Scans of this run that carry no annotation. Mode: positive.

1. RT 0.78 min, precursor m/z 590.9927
mz        INTENSITY
===================
104.9858  232
228.9829  147
262.9712  368
344.9790  999
345.1137  73
404.0843  54
504.9482  200
509.3074  251

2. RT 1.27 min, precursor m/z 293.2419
mz        INTENSITY
===================
62.0909   47
85.0287   835
86.0320   413
87.0337   343
88.0345   87
128.1112  99
231.1453  425
259.1291  38
293.2410  999

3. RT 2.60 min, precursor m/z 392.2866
mz        INTENSITY
===================
135.0753  35
212.0891  82
221.0777  117
292.1954  182
358.2416  96
376.2568  999
376.7111  36

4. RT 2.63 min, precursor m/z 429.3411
mz        INTENSITY
===================
95.0833   55
96.0858   41
119.0834  56
121.0631  35
145.0985  66
148.1183  28
149.1259  31
167.1350  89
169.0853  40
185.1323  46
188.1484  24
199.1463  56
205.1916  32
207.1372  68
227.1404  30
229.1552  100
245.1482  41
245.2191  71
251.1895  57
273.1839  29
281.1259  25
312.2744  34
323.2659  20
340.2695  39
358.2802  186
359.2870  999
377.2945  77

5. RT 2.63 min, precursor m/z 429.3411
mz        INTENSITY
===================
123.0773  48
134.1036  69
167.1051  41
175.1041  86
193.1223  48
323.2643  94
341.2737  85
358.2829  348
359.2355  23
359.2865  761
377.1848  59
377.2978  999

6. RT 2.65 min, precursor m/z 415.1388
mz        INTENSITY
===================
119.0868  999
214.1557  98
231.1345  193
303.3013  136
353.1389  260
415.1431  48

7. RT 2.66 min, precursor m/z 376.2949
mz        INTENSITY
===================
71.0470   429
113.0585  329
123.0406  509
149.1272  164
225.1290  127
234.2881  273
246.1950  56
258.2265  152
295.2222  220
315.3833  33
358.2838  79
359.2889  999

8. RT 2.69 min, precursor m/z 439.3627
mz        INTENSITY
===================
80.9490   133
95.0830   63
111.1125  64
152.0815  47
186.0958  153
195.1217  69
262.9215  141
281.1343  102
296.1401  52
301.1672  152
385.3237  93
386.3357  999
404.3470  426
422.3549  285

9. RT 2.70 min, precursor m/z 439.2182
mz        INTENSITY
===================
123.0819  129
237.1109  371
299.2674  200
341.2858  379
349.1979  482
385.3185  848
404.3531  504
422.3557  999

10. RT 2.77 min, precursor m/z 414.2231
mz        INTENSITY
===================
113.0567  44
119.0873  999
135.0781  144
137.0573  159
179.1060  39
259.1226  21
329.1161  63
357.1492  55

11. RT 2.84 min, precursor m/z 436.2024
mz        INTENSITY
===================
73.0638   999
97.0663   480
119.0493  219
355.1929  117
378.1437  164

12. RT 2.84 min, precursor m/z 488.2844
mz        INTENSITY
===================
73.0641   999
111.0804  701
136.0874  97
173.1259  330
312.1708  236
320.0908  228
343.1305  650
453.2202  470

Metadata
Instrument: 6560 Q-TOF LC/MS
Preparation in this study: Lipid extraction of zebrafish liver; LC-MS/MS on an Agilent 6560 ion mobility Q-TOF, MS2 acquisition of pooled QC samples.
Study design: Untargeted LC-HRMS lipidomics platform applied to zebrafish liver tissue.
Sample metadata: run type: pooled QC
Title: Lipidomics of zebrafish liver tissues
Repository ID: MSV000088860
